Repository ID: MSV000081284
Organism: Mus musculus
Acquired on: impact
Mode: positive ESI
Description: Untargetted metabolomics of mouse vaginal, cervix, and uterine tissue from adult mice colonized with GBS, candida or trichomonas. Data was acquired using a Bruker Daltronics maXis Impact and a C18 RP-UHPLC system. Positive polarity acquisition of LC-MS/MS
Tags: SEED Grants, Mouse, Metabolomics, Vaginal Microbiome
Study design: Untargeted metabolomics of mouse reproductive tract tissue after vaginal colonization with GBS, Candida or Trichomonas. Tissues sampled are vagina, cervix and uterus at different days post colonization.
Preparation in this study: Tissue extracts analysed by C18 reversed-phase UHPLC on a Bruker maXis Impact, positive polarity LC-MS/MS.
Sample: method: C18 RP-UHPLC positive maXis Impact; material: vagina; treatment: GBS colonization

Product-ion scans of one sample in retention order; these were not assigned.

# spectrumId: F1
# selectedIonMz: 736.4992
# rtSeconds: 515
         m/z         相対強度
-------------------------
    184.0727           38
    549.4223            5
    736.4941          100

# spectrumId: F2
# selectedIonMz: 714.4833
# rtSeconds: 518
         m/z         相対強度
-------------------------
    184.0710           23
    311.2957            7
    312.2929            4
    466.8724            4
    575.4997            6
    711.4547            5
    711.6749            5
    714.4840          100

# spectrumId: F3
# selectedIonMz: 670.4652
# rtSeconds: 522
         m/z         相対強度
-------------------------
    184.0710            5
    283.2597            7
    311.2931            5
    312.2988            3
    667.4142            3
    668.6287            3
    670.4574          100

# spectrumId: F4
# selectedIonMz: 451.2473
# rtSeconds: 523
         m/z         相対強度
-------------------------
    198.9648           14
    451.2457          100

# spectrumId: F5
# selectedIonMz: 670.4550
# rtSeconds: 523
         m/z         相対強度
-------------------------
    184.0739            2
    280.1915            2
    283.2619            4
    311.2935            4
    668.6147            2
    670.4569          100

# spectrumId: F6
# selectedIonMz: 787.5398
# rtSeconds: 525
         m/z         相対強度
-------------------------
    184.0736          100
    185.0754            5
    603.5323            4
    605.5495           13
    606.5432            5
    787.5320           30

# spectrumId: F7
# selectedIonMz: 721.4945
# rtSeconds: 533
         m/z         相対強度
-------------------------
    184.0733          100
    185.0782            7
    721.4933           37

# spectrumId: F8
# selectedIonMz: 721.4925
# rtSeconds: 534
         m/z         相対強度
-------------------------
    184.0730          100
    185.0760            7
    721.4934           36

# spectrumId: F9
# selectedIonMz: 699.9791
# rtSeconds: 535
         m/z         相対強度
-------------------------
    184.0745            6
    226.9518           18
    311.2954           67
    312.2966           15
    313.3044            4
    664.9413            4
    696.6463           18
    697.6552           16
    698.1130            4
    698.4640            4
    699.9803          100

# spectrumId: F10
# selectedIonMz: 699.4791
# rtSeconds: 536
         m/z         相対強度
-------------------------
    226.9529            4
    311.2944          100
    312.2992           21
    313.3002            3
    696.6509           26
    697.6531           17
    699.4786           89

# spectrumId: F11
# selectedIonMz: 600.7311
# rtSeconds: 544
         m/z         相対強度
-------------------------
    226.9501            6
    241.9194            5
    534.3233           34
    535.3254            9
    598.3909           10
    598.8956            6
    600.7313          100

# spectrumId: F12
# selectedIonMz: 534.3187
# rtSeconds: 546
         m/z         相対強度
-------------------------
    169.9857            9
    532.3608           13
    534.3204          100

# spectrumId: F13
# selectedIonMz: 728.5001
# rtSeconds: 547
         m/z         相対強度
-------------------------
    117.0912            2
    184.0749            7
    252.8760            3
    320.8597            4
    725.4797            2
    728.4999          100

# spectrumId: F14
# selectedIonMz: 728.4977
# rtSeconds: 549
         m/z         相対強度
-------------------------
    117.0909            1
    184.0747            1
    313.1982            1
    320.8639            1
    726.5878            1
    728.5009          100

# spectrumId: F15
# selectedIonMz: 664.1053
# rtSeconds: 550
         m/z         相対強度
-------------------------
     90.9766            5
    252.8747            6
    283.2642            5
    311.2956            7
    320.8629            8
    661.4140           13
    664.1082          100

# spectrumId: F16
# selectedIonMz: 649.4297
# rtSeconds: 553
         m/z         相対強度
-------------------------
    184.0736            9
    226.9508           12
    308.9013            6
    422.8234           10
    490.8152            6
    647.3980            5
    647.4805            7
    649.4271          100

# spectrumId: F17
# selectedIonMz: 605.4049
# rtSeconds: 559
         m/z         相対強度
-------------------------
     86.0958            5
    104.1072           27
    125.0000            3
    184.0738          100
    185.0738            3
    226.9508            5
    258.1080            4
    455.3447            9
    468.3433            5
    473.3610            8
    534.3163            3
    590.4543            6
    602.4702           11
    603.4694            4
    605.4008           50

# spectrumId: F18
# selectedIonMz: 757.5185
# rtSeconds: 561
         m/z         相対強度
-------------------------
    117.0920            2
    184.0736           24
    226.9526            2
    552.3300            1
    621.4190            1
    757.5200          100

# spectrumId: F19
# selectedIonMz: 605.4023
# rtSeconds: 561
         m/z         相対強度
-------------------------
     86.0957            7
    104.1066           30
    125.0008            4
    158.9653            4
    184.0728          100
    185.0777            5
    258.1089            3
    265.9672            4
    352.8403            3
    455.3517            7
    468.3506            4
    473.3547            5
    534.3223            4
    590.4544            6
    602.4752            5
    605.4028           48

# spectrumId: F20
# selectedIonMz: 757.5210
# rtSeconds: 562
         m/z         相対強度
-------------------------
    158.9645            1
    184.0735           15
    505.3361            1
    563.3777            1
    732.1468            1
    757.5226          100

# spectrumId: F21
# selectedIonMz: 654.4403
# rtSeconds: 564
         m/z         相対強度
-------------------------
    226.9511           14
    635.6706            6
    651.4136            8
    652.4866            6
    654.4396          100

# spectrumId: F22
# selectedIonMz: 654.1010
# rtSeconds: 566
         m/z         相対強度
-------------------------
    104.1074            5
    451.2496            5
    654.1011          100

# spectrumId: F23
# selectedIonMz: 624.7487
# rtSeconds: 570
         m/z         相対強度
-------------------------
    477.9884            4
    540.0051           11
    558.0170            4
    622.0295          100
    623.0335           16
    624.7502            5

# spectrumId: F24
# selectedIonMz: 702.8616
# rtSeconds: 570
         m/z         相対強度
-------------------------
    158.9648           12
    184.0736          100
    185.0786            5
    226.9522           34
    429.3329            7

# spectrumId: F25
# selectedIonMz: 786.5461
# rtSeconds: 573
         m/z         相対強度
-------------------------
    184.0739           63
    226.9498            4
    398.8779            2
    603.5396            3
    605.5557            8
    606.5570            3
    766.1835            2
    784.4854            2
    784.5804            2
    786.5416          100

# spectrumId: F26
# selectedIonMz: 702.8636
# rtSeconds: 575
         m/z         相対強度
-------------------------
     90.9765            5
    158.9642           10
    184.0734          100
    185.0789            6
    226.9525           44
    294.9465            5
    362.9279            5
    429.3335            5
    430.9102            5

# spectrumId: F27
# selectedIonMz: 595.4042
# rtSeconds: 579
         m/z         相対強度
-------------------------
    142.9383          100
    144.9335            5
    158.9650           13
    160.9503            6
    164.9196            6
    184.8890            6
    226.9520           13
    252.8787           15
    320.8649            7
    346.7870            4
    511.2847           17
    595.3970           41

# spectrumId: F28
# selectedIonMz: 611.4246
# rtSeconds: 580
         m/z         相対強度
-------------------------
    104.1072           17
    158.9634            4
    164.9204            6
    184.0743           41
    200.9543            5
    226.9509            4
    425.4015            4
    608.4619           13
    609.4694            8
    611.4238          100

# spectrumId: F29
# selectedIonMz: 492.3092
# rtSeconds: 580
         m/z         相対強度
-------------------------
    184.8895            3
    240.9174           11
    241.9195            3
    280.9133            3
    490.3363            4
    492.3103          100

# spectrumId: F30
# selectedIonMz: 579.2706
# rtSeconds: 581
         m/z         相対強度
-------------------------
    142.9393           32
    164.9203          100
    330.8488            4
    330.8888            3
    348.8991            4
    576.5026            7
    577.5078            3

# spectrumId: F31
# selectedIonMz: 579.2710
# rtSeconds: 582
         m/z         相対強度
-------------------------
    142.9394           28
    164.9205          100
    166.9178            4
    240.9198            3
    264.2711            6
    511.2813            3
    576.4992            7
    577.5031            5

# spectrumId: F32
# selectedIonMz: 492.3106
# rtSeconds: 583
         m/z         相対強度
-------------------------
     90.9788            9
    158.9606            5
    184.8865            7
    222.9115            7
    226.9499            5
    240.9181           19
    492.3103          100

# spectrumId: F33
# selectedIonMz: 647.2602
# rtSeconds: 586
         m/z         相対強度
-------------------------
    142.9385           35
    158.9601            4
    164.9209          100
    184.8924            4
    226.9519            6
    232.9102           35
    511.2799            3
    644.0988           41
    644.4352           32
    644.7680           27
    645.0945           12

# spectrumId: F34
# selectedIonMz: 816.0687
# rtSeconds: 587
         m/z         相対強度
-------------------------
    117.0964            1
    164.9201            3
    184.0738           31
    185.0770            3
    207.9979            4
    232.9115            2
    605.5600            2
    629.5496            1
    813.5469            2
    813.6770            2
    814.5593            4
    816.0654          100

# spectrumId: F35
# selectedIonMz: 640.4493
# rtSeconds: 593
         m/z         相対強度
-------------------------
    129.9887            4
    142.9390            3
    164.9193           10
    226.9505            6
    322.8675            3
    390.8526            4
    430.8512            4
    576.4880            4
    614.7366            5
    638.4103            4
    638.7435            4
    640.4475          100

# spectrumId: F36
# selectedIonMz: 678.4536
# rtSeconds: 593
         m/z         相対強度
-------------------------
    142.9391           19
    311.2972            7
    675.4261           40
    676.4332           19
    678.4573          100

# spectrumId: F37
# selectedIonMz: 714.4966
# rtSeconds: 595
         m/z         相対強度
-------------------------
    142.9386            4
    158.9632            4
    164.9214           27
    226.9542            7
    227.2019            9
    232.9087           23
    255.2317           89
    256.2373           13
    283.2640          100
    284.2655           22
    285.2743            4
    311.2950           15
    312.2913           33
    313.2942            5
    330.8893            6
    340.3226           35
    341.3279            8
    352.2819           10
    353.2925            3
    380.3132           11
    420.8603            3
    466.8587            4
    534.8459            3
    573.4902            6
    576.4904            4
    590.5140           15
    591.5248            6
    712.1347           10
    712.4788            6
    714.4955           90

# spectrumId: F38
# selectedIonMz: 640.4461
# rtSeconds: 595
         m/z         相対強度
-------------------------
    158.9649            8
    164.9218            8
    240.9128            5
    265.9631            5
    311.2946            6
    390.8603            6
    576.4966            7
    615.0828            5
    640.4496          100

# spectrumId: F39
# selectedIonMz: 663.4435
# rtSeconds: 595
         m/z         相対強度
-------------------------
     90.9767           10
    158.9634           17
    184.8889            9
    226.9529           38
    252.8765           16
    265.9600            5
    320.8676           18
    457.3625            9
    458.3616            5
    661.4425            5
    663.4455          100

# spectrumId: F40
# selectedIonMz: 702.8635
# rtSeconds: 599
         m/z         相対強度
-------------------------
     90.9765            8
    129.9877            3
    158.9637           26
    184.0726           19
    226.9521          100
    227.9534            4
    264.2694           17
    265.2713            4
    282.2806            4
    294.9360            6
    362.9279           17
    429.3245            4
    430.9115            5
